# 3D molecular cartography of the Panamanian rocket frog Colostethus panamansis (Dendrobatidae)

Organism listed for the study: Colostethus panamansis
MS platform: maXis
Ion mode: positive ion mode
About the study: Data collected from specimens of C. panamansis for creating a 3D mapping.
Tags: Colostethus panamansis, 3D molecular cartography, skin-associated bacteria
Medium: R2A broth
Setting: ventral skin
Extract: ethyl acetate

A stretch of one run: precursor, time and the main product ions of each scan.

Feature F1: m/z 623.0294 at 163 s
moz = np.array([623.0319, 540.0056, 477.9897, 558.0152, 393.9702, 475.9920, 455.9875, 413.9774, 415.9727, 541.0092, 331.9529, 351.9594, 289.9415, 457.9845, 478.9883, 287.9463, 269.9346, 353.9570])
int = np.array([100, 90, 37, 31, 21, 21, 19, 14, 12, 12, 11, 9, 6, 5, 5, 5, 4, 4])

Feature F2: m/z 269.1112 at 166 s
moz = np.array([211.1068, 136.0746, 212.1103, 165.1041, 141.0635, 183.1127, 166.1022])
int = np.array([100, 23, 14, 10, 9, 7, 5])

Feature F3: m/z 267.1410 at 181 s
moz = np.array([211.1076, 122.0723, 132.1000, 165.1034, 141.0647, 183.1112, 137.0247, 98.0594, 239.1472, 99.0555, 210.1203, 102.0625, 151.0691, 119.0140, 131.0002, 175.1155, 133.1036, 139.1007])
int = np.array([100, 36, 33, 33, 28, 19, 14, 10, 10, 9, 9, 8, 8, 7, 7, 6, 6, 6])

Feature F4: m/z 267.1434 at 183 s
moz = np.array([211.1078, 122.0726, 132.1024, 239.1474, 123.0791, 209.1392, 110.0710, 133.1047, 124.0854, 237.1352, 180.1133, 164.1223, 183.1128, 210.1242, 137.0250, 148.9333, 240.1433, 135.0296])
int = np.array([100, 52, 33, 30, 28, 27, 26, 23, 19, 14, 12, 12, 12, 11, 10, 9, 9, 8])

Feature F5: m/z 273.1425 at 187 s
moz = np.array([144.0642, 116.0696, 273.1438, 227.1456, 209.1306, 130.0502, 228.1212, 145.0757, 142.0860, 226.1512, 202.9686, 135.9621, 180.0818, 150.0611])
int = np.array([100, 36, 19, 8, 7, 5, 5, 5, 5, 5, 5, 4, 4, 4])

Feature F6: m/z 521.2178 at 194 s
moz = np.array([230.0773, 173.0549, 185.0934, 255.1033, 273.1204, 221.1126, 199.0734, 185.0573, 230.1156, 203.1016, 402.1643, 384.1527, 331.1554, 127.0502, 301.1188, 256.0875, 130.0502, 385.1513])
int = np.array([100, 60, 50, 47, 44, 44, 27, 25, 20, 19, 18, 18, 18, 16, 16, 16, 13, 13])

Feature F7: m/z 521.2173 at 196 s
moz = np.array([230.0775, 173.0545, 255.1112, 221.1126, 273.1202, 203.1034, 185.0926, 230.1126, 301.1089, 256.0951, 120.0612, 185.0586, 231.0801, 145.0604, 274.1440, 384.1582, 171.0768, 274.1007])
int = np.array([100, 77, 65, 53, 45, 37, 34, 21, 21, 20, 19, 19, 18, 18, 17, 17, 16, 16])

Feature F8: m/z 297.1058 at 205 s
moz = np.array([136.0741, 119.0472, 137.0796, 121.0762, 155.0887, 129.0968, 278.1465, 127.0862, 166.9562, 199.0130, 280.9253, 189.9936, 118.0745, 281.8251, 147.0430, 171.0829, 197.1048])
int = np.array([100, 29, 11, 6, 6, 6, 5, 5, 5, 5, 5, 4, 4, 4, 4, 4, 4])

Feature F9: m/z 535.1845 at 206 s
moz = np.array([241.0810, 259.0922, 213.0882, 148.0610, 195.0775, 231.0963, 130.0500, 102.0550, 167.0830, 352.1104, 232.0998, 168.0633, 370.1204, 223.0667, 242.0843, 256.0808, 260.0970, 226.1549])
int = np.array([100, 88, 34, 22, 22, 22, 21, 18, 18, 13, 12, 8, 8, 6, 6, 6, 5, 5])

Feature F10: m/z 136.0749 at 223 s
moz = np.array([110.0319, 119.0367, 107.0466, 117.0479, 120.0376, 95.0540, 102.9712, 134.0499])
int = np.array([100, 98, 51, 34, 20, 11, 10, 9])

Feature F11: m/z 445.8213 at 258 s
moz = np.array([153.0400, 285.8909, 249.8734, 267.8873, 152.0562, 268.8889, 365.8564, 250.8790, 270.9259, 347.8498, 366.8620, 154.0583])
int = np.array([100, 24, 14, 13, 12, 10, 8, 7, 6, 5, 4, 4])

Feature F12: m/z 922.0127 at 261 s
moz = np.array([922.0073, 430.8590, 350.8901, 136.9414, 434.8730, 528.8741, 276.8936, 138.9290, 430.9144, 514.8501, 240.9261, 774.2296, 347.8600, 352.8946, 361.8788, 448.8649])
int = np.array([100, 44, 31, 8, 5, 4, 4, 4, 4, 3, 3, 3, 3, 3, 3, 3])

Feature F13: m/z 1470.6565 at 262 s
moz = np.array([196.9594, 392.9160, 490.8925, 294.9390, 588.8692, 686.8436, 784.8242, 882.8052, 251.0220, 980.7836, 394.9295, 348.9830, 544.9571, 688.8679, 252.0167])
int = np.array([100, 82, 71, 55, 51, 31, 16, 14, 11, 6, 5, 5, 5, 4, 4])

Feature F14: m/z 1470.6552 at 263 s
moz = np.array([392.9145, 196.9599, 294.9364, 490.8909, 588.8638, 686.8397, 882.8102, 784.8151, 1078.7512, 251.0183, 590.8812, 980.7650, 296.9409, 740.8979, 1176.6974, 153.0386, 786.8318])
int = np.array([100, 75, 74, 74, 42, 27, 13, 11, 11, 9, 8, 8, 5, 5, 4, 4, 4])

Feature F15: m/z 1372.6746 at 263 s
moz = np.array([392.9147, 294.9380, 196.9600, 490.8926, 588.8771, 686.8510, 784.8292, 492.8939, 348.9904, 98.9837, 394.9207, 882.8095, 296.9391, 479.9558, 446.9756])
int = np.array([100, 87, 67, 66, 40, 19, 13, 7, 7, 7, 6, 5, 5, 5, 4])

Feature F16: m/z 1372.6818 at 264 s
moz = np.array([196.9599, 392.9154, 294.9373, 490.8927, 588.8717, 686.8516, 784.8217, 348.9922, 251.0166, 98.9848, 980.7790, 882.7848, 882.8170, 153.0413, 337.1053])
int = np.array([100, 97, 86, 67, 60, 31, 15, 7, 7, 6, 6, 6, 6, 6, 4])

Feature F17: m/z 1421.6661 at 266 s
moz = np.array([294.9355, 196.9606, 392.9149, 490.8892, 588.8677, 686.8514, 882.8129, 98.9839, 446.9662, 348.9960, 251.0158, 784.8118, 1078.7594, 641.7850, 536.8353, 153.0367, 590.8683, 740.8962])
int = np.array([100, 95, 63, 50, 49, 29, 18, 17, 17, 14, 10, 10, 6, 6, 6, 5, 5, 4])

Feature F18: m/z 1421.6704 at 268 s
moz = np.array([392.9146, 196.9609, 294.9369, 588.8713, 490.8923, 686.8448, 980.7791, 784.8255, 446.9713, 882.8142, 251.0141, 98.9849, 153.0406, 348.9970, 394.9230, 1176.7291, 1078.7448, 641.7762])
int = np.array([100, 94, 84, 54, 42, 36, 17, 17, 13, 13, 10, 9, 7, 6, 5, 5, 5, 5])

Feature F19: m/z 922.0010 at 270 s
moz = np.array([922.0092, 430.8636, 350.8943, 789.9760, 332.8936, 534.8077, 791.0003, 433.1813, 920.2892, 352.9016, 430.8084, 528.8517, 334.8799, 448.8768, 570.2891, 240.9244, 657.9689, 368.9111])
int = np.array([100, 36, 30, 5, 5, 5, 5, 4, 4, 4, 4, 4, 3, 3, 3, 3, 3, 3])

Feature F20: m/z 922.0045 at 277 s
moz = np.array([922.0102, 430.8600, 350.8992, 332.8878, 218.9364, 432.8539, 468.7690, 448.8574, 112.0523, 271.9315, 370.9075, 532.8374, 338.9022, 629.9163, 180.0828, 789.9931, 448.8981])
int = np.array([100, 25, 18, 13, 7, 6, 5, 5, 5, 4, 4, 4, 4, 4, 3, 3, 3])

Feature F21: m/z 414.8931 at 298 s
moz = np.array([120.9661, 318.8943, 138.9759, 256.9411, 149.0586, 336.8870, 240.1002, 254.9481, 300.8751, 238.9338, 143.0810, 187.1042, 236.9357, 100.0568, 196.0547, 340.8939, 253.0362, 187.0742])
int = np.array([100, 23, 16, 10, 8, 8, 7, 6, 6, 6, 6, 6, 5, 5, 5, 5, 5, 4])

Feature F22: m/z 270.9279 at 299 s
moz = np.array([190.9623, 154.9409, 136.0751, 136.9300, 143.0353, 172.9482, 270.9254, 123.0430, 192.9678, 252.9311, 252.9142, 118.9182, 188.9268, 208.9737, 173.0034, 216.8946, 160.0718, 182.0694])
int = np.array([100, 43, 30, 19, 18, 17, 17, 14, 12, 12, 12, 11, 10, 8, 8, 7, 6, 6])

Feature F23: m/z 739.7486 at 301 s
moz = np.array([365.8616, 445.8275, 347.8442, 416.8722, 445.0594, 285.8979, 348.8569, 249.8839, 283.9043, 200.0628, 336.9088, 449.8796, 494.2171, 447.8326, 542.1481, 348.0637, 398.1191, 318.0665])
int = np.array([100, 52, 41, 8, 6, 6, 6, 6, 5, 5, 5, 5, 5, 4, 4, 4, 4, 4])

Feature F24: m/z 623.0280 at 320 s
moz = np.array([623.0315, 540.0048, 477.9892, 558.0161, 393.9701, 475.9924, 455.9875, 415.9718, 413.9757, 541.0071, 331.9533, 289.9425, 351.9606, 457.9849, 478.9868, 353.9541, 559.0207, 290.9274])
int = np.array([100, 86, 34, 28, 24, 21, 18, 14, 13, 11, 10, 7, 6, 6, 5, 5, 5, 4])

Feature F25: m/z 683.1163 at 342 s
moz = np.array([225.0146, 243.0267, 127.0384, 622.0200, 405.0822, 261.0341, 423.0916, 226.0178, 206.9992, 98.9818, 244.0258, 416.9879, 132.1034, 110.0342, 109.0256, 623.0161, 142.9354, 215.0274])
int = np.array([100, 73, 47, 23, 22, 18, 17, 14, 11, 9, 8, 8, 7, 7, 7, 6, 6, 6])

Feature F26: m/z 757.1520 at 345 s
moz = np.array([225.0153, 243.0279, 127.0413, 405.0877, 207.0032, 622.0259, 527.1208, 623.0281, 261.0474, 737.1223, 98.9810, 244.0191, 568.2559, 712.2213, 242.9786, 254.9785, 504.0574, 423.0412])
int = np.array([100, 50, 15, 10, 9, 9, 9, 8, 8, 8, 8, 7, 7, 7, 7, 7, 7, 6])

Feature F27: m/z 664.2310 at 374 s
moz = np.array([241.0828, 259.0905, 231.1017, 388.1377, 102.0552, 370.1215, 148.0620, 213.0858, 622.0428, 389.1450, 260.0890, 406.1431, 342.1275, 242.0814, 628.2199, 352.1234, 517.1606, 224.0784])
int = np.array([100, 81, 49, 33, 33, 30, 21, 19, 16, 13, 13, 12, 11, 11, 10, 9, 9, 8])

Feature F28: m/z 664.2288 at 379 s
moz = np.array([241.0796, 259.0935, 231.0981, 370.1224, 102.0548, 148.0646, 213.0860, 195.0779, 388.1348, 352.1112, 342.1295, 260.0941, 517.1741, 277.1031, 232.1022, 130.0493, 499.1619, 242.0848])
int = np.array([100, 76, 67, 31, 26, 26, 26, 24, 22, 17, 14, 13, 12, 10, 10, 10, 10, 8])

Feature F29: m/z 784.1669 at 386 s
moz = np.array([686.2104, 687.2128, 557.1710, 688.2051, 129.0854, 372.0590, 627.1876, 242.0958, 204.0702, 487.9750, 371.1270, 435.0961, 702.1608, 494.8000, 647.2096, 668.1732])
int = np.array([100, 31, 14, 14, 8, 7, 7, 7, 7, 6, 6, 6, 6, 6, 5, 5])

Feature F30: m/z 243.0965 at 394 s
moz = np.array([197.0910, 225.0831, 141.0648, 198.0938, 132.0692, 112.0746, 142.0648, 169.0921, 215.9785, 199.0879, 151.0449, 209.0862, 180.0640, 152.0619, 179.0825, 152.0954, 151.0860, 226.0892])
int = np.array([100, 32, 25, 22, 14, 13, 11, 9, 8, 8, 8, 7, 7, 6, 6, 6, 5, 5])

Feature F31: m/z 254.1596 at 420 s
moz = np.array([195.1116, 167.1184, 196.1142, 125.0708, 194.1282])
int = np.array([100, 16, 15, 10, 6])

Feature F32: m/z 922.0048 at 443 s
moz = np.array([922.0154, 166.0839, 525.9973, 359.1551, 254.1566, 307.1488, 629.2842, 236.0278, 353.2399, 369.8619, 120.0813, 394.0392, 255.1663, 558.0912, 158.0264, 492.8364, 353.1412, 398.8197])
int = np.array([100, 22, 10, 9, 8, 8, 8, 7, 7, 7, 7, 7, 7, 7, 6, 6, 6, 6])

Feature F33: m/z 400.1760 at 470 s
moz = np.array([136.0729, 226.1226, 119.0496, 283.1386, 129.1002, 203.0967, 272.1205, 223.1096, 244.1262, 178.0839, 147.0437, 176.0689, 284.1383, 209.0896, 299.1401, 205.0364, 311.1266, 265.1246])
int = np.array([100, 29, 22, 17, 16, 16, 14, 13, 12, 11, 10, 10, 9, 9, 9, 8, 8, 7])

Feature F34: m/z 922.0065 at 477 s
moz = np.array([922.0178, 225.0107, 210.0508, 377.8361, 750.9530, 262.8774, 463.8622, 201.0866, 320.0139, 215.0147, 723.8428, 381.1070])
int = np.array([100, 10, 6, 6, 6, 6, 5, 5, 5, 5, 5, 4])

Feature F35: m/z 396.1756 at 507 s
moz = np.array([187.1067, 142.0851, 136.0746, 165.0528, 127.0860, 229.1178, 188.1111, 169.0941, 182.0797, 183.0785, 170.0729, 116.0706])
int = np.array([100, 31, 20, 17, 16, 13, 11, 10, 7, 5, 4, 4])

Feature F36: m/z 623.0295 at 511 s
moz = np.array([623.0308, 540.0055, 477.9892, 558.0178, 393.9714, 455.9880, 475.9932, 415.9727, 413.9778, 331.9557, 351.9585, 541.0073, 289.9431, 457.9812, 290.9268, 373.9668, 395.9615, 478.9863])
int = np.array([100, 84, 28, 23, 19, 17, 15, 14, 11, 10, 8, 8, 6, 5, 4, 4, 3, 3])

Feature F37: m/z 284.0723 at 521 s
moz = np.array([116.0700, 173.0903, 284.0724, 141.0662, 183.1097, 183.0766, 113.0706, 127.0897, 191.1556, 237.1297, 152.1089, 172.0889, 239.1776, 189.0307, 183.1476, 282.1299, 195.0665, 160.0918])
int = np.array([100, 72, 21, 18, 15, 15, 10, 9, 9, 9, 8, 8, 8, 8, 8, 7, 7, 7])

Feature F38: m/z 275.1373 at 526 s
moz = np.array([120.0802, 132.0812, 275.1396, 133.0797, 178.0856, 231.1134, 144.0815, 130.0662, 121.0829, 186.0911, 150.0829, 259.1142, 114.0827, 138.0810, 196.0748, 209.0756, 198.1249, 132.1054])
int = np.array([100, 76, 31, 30, 28, 28, 21, 19, 14, 14, 10, 10, 10, 10, 10, 9, 9, 9])

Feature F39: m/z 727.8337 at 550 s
moz = np.array([262.1035, 378.1651, 620.2949, 279.0967, 245.0803, 314.1341, 427.2185, 491.2557, 120.0794, 621.2922, 592.2950, 409.1659, 392.1464, 379.1659, 243.1343, 574.2969, 399.2243, 342.2011])
int = np.array([100, 90, 68, 55, 47, 42, 41, 41, 36, 34, 27, 27, 25, 25, 24, 23, 18, 17])

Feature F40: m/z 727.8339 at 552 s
moz = np.array([262.1031, 378.1660, 620.2918, 279.0970, 245.0772, 314.1357, 120.0805, 427.2161, 409.1707, 491.2467, 507.2102, 399.2228, 342.1987, 592.2956, 243.1322, 621.3006, 148.0591, 392.1368])
int = np.array([100, 92, 77, 64, 55, 49, 45, 43, 37, 33, 32, 26, 25, 24, 23, 22, 21, 19])

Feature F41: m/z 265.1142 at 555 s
moz = np.array([182.0484, 232.0639, 165.0242, 248.0973, 105.0554, 154.0319, 160.1058, 164.0734, 117.0708, 122.0606, 228.9635, 144.0622, 233.0715, 175.1460, 220.1948, 104.0531, 202.0724, 139.0856])
int = np.array([100, 14, 12, 11, 10, 9, 9, 9, 9, 8, 8, 8, 8, 7, 7, 7, 7, 7])

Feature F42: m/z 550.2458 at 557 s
moz = np.array([136.0753, 223.1058, 197.1284, 225.1194, 230.1144, 224.1111, 137.0776, 311.1438, 239.0990, 205.0963, 120.0811, 243.1349, 265.1133, 183.1515, 548.2761, 132.1058, 188.0706, 177.1084])
int = np.array([100, 46, 27, 16, 15, 13, 12, 12, 12, 11, 10, 10, 9, 8, 8, 8, 8, 8])

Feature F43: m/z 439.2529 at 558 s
moz = np.array([116.0702, 183.1129, 229.1537, 211.1429, 197.1295, 147.0552, 162.0182, 117.0747, 184.1172, 212.1149, 183.1509, 211.1062, 142.0856, 213.1209, 162.0481, 138.0908, 225.1273, 230.1010])
int = np.array([100, 48, 23, 14, 11, 8, 8, 8, 8, 7, 7, 6, 6, 6, 5, 5, 5, 5])

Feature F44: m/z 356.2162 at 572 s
moz = np.array([197.1271, 129.0654, 132.0992, 169.0979, 169.1293, 141.1012, 211.1073, 198.1316, 126.0559, 148.0651, 136.0746, 171.0828, 227.0682])
int = np.array([100, 39, 17, 15, 12, 11, 9, 6, 5, 5, 5, 4, 4])

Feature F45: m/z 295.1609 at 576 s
moz = np.array([295.1627, 182.0787, 183.0830, 196.0941, 197.1006, 99.0049, 163.0912, 149.1120, 107.0490, 105.0344, 151.0706, 152.0519, 191.1126, 210.1853, 279.0938, 131.0656, 208.1366, 161.0674])
int = np.array([100, 61, 16, 12, 10, 9, 8, 8, 6, 5, 5, 5, 5, 5, 5, 5, 5, 4])

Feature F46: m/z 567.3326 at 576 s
moz = np.array([295.1626, 296.1659, 182.0786, 196.0939])
int = np.array([100, 15, 12, 6])

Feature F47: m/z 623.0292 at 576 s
moz = np.array([623.0331, 540.0062, 477.9914, 558.0172, 475.9951, 393.9701, 455.9881, 415.9726, 413.9774, 541.0090, 331.9543, 457.9839, 351.9615, 353.9595, 289.9431, 478.9882, 559.0222, 287.9492])
int = np.array([100, 83, 33, 26, 18, 17, 17, 11, 11, 9, 8, 8, 7, 6, 5, 5, 4, 4])

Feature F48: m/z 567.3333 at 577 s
moz = np.array([295.1627, 296.1657, 182.0783, 196.0934, 263.1398, 360.1942])
int = np.array([100, 13, 10, 9, 4, 4])

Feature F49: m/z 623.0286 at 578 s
moz = np.array([623.0322, 540.0056, 477.9904, 558.0174, 393.9698, 475.9919, 455.9875, 413.9764, 415.9704, 541.0101, 331.9534, 351.9590, 457.9790, 311.9481, 269.9371, 287.9480])
int = np.array([100, 67, 28, 23, 18, 16, 14, 12, 11, 10, 9, 8, 4, 4, 3, 3])

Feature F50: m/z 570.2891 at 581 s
moz = np.array([263.1397, 360.1909, 361.1875, 295.1617, 264.1443, 126.0534, 355.1687, 308.1643, 183.1111, 296.1653, 196.0940, 362.1798, 265.1893, 225.1272, 313.1279, 213.1251, 356.1682, 355.1380])
int = np.array([100, 82, 26, 19, 13, 9, 9, 8, 6, 6, 5, 5, 5, 5, 5, 4, 4, 4])

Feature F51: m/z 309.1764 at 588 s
moz = np.array([309.1784, 196.0962, 197.0941, 177.1031, 162.0201, 120.0829, 119.0702, 108.0757, 235.1200, 133.0725, 186.0135, 130.0581, 196.0351, 199.1313, 201.1178, 115.0786, 214.1029, 129.8940])
int = np.array([100, 82, 29, 13, 10, 9, 9, 7, 7, 7, 6, 6, 6, 6, 6, 5, 5, 5])

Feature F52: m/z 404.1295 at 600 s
moz = np.array([136.0627, 165.0048, 98.9849, 290.1193, 213.0128, 163.1609, 307.0352, 211.0749, 162.1108, 103.0390, 115.0420, 184.0637, 182.1201, 184.1012, 171.0328, 326.2747, 130.0652, 116.0157])
int = np.array([100, 15, 12, 10, 9, 9, 8, 8, 8, 8, 8, 7, 7, 7, 7, 6, 6, 6])

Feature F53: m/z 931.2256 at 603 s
moz = np.array([931.2372, 769.1807, 607.1283, 243.0268, 427.0547, 771.1835, 770.1829, 231.1551, 405.0685, 589.1143, 590.1056, 382.1894, 445.0778, 280.1328, 436.0831, 298.1426, 527.1479, 618.1035])
int = np.array([100, 65, 22, 20, 16, 14, 10, 10, 10, 9, 9, 9, 9, 8, 8, 8, 8, 8])

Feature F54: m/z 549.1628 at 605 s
moz = np.array([300.0547, 216.9803, 188.0703, 189.0672, 549.1579, 301.0564, 503.1618, 333.1872, 146.0563, 247.0992, 372.0834, 205.0978, 317.0775, 198.9692, 299.9424, 130.0545, 160.0899, 277.1130])
int = np.array([100, 55, 45, 24, 21, 16, 13, 13, 11, 11, 11, 11, 11, 10, 9, 9, 8, 7])

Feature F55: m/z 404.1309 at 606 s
moz = np.array([136.0618, 213.0138, 164.9909, 260.0540, 159.0059, 96.9996, 113.0251, 191.0511, 245.1301, 137.0012, 144.0621, 212.1071, 231.0267, 135.0698, 112.0746, 153.0996, 129.1000, 119.0357])
int = np.array([100, 31, 10, 9, 9, 8, 8, 8, 8, 8, 8, 8, 7, 7, 7, 7, 7, 7])

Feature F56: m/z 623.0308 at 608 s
moz = np.array([623.0322, 540.0054, 477.9905, 558.0169, 455.9868, 475.9931, 393.9712, 415.9709, 331.9534, 413.9758, 541.0092, 351.9579, 457.9792, 287.9457, 269.9369, 289.9417, 333.9486, 353.9545])
int = np.array([100, 90, 36, 35, 25, 22, 22, 16, 16, 13, 13, 10, 7, 6, 6, 5, 5, 5])

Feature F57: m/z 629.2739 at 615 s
moz = np.array([629.2785, 439.1992, 385.1436, 353.1514, 195.0647, 525.2298, 367.1370, 299.1133, 368.1644, 472.1959, 281.1116, 354.1681, 536.2916, 267.1264, 251.0854, 316.1503, 267.0577, 282.0919])
int = np.array([100, 39, 36, 28, 22, 16, 16, 13, 12, 11, 11, 11, 11, 9, 8, 8, 8, 7])

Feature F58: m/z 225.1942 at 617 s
moz = np.array([209.0096, 190.9997, 207.0295, 137.0733, 124.1117, 192.9964, 147.8887, 104.0676, 179.1213, 208.0310, 191.9986, 176.0309, 151.1187, 161.0928, 180.1221, 109.0962, 98.0950, 123.0611])
int = np.array([100, 87, 55, 28, 26, 26, 21, 20, 20, 20, 20, 18, 18, 17, 17, 16, 16, 14])

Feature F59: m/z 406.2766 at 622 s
moz = np.array([136.0607, 144.0642, 322.2341, 96.0420, 213.0184, 304.2243, 98.9831, 126.0530, 323.2440, 145.0678, 209.1891, 225.0449, 190.0239, 155.0151, 164.9933, 128.0798, 224.1824, 138.0151])
int = np.array([100, 74, 40, 24, 22, 15, 14, 10, 9, 8, 7, 7, 6, 6, 6, 6, 6, 6])

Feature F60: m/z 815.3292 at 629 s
moz = np.array([815.3282, 557.2148, 453.1682, 539.2225, 471.1762, 281.1022, 711.2781, 532.1362, 625.2407, 472.1701, 228.1303, 316.1580, 97.0293, 811.4174, 385.1494, 140.0670, 183.0793, 300.1003])
int = np.array([100, 37, 22, 20, 17, 15, 13, 11, 10, 8, 8, 8, 8, 8, 7, 7, 7, 7])
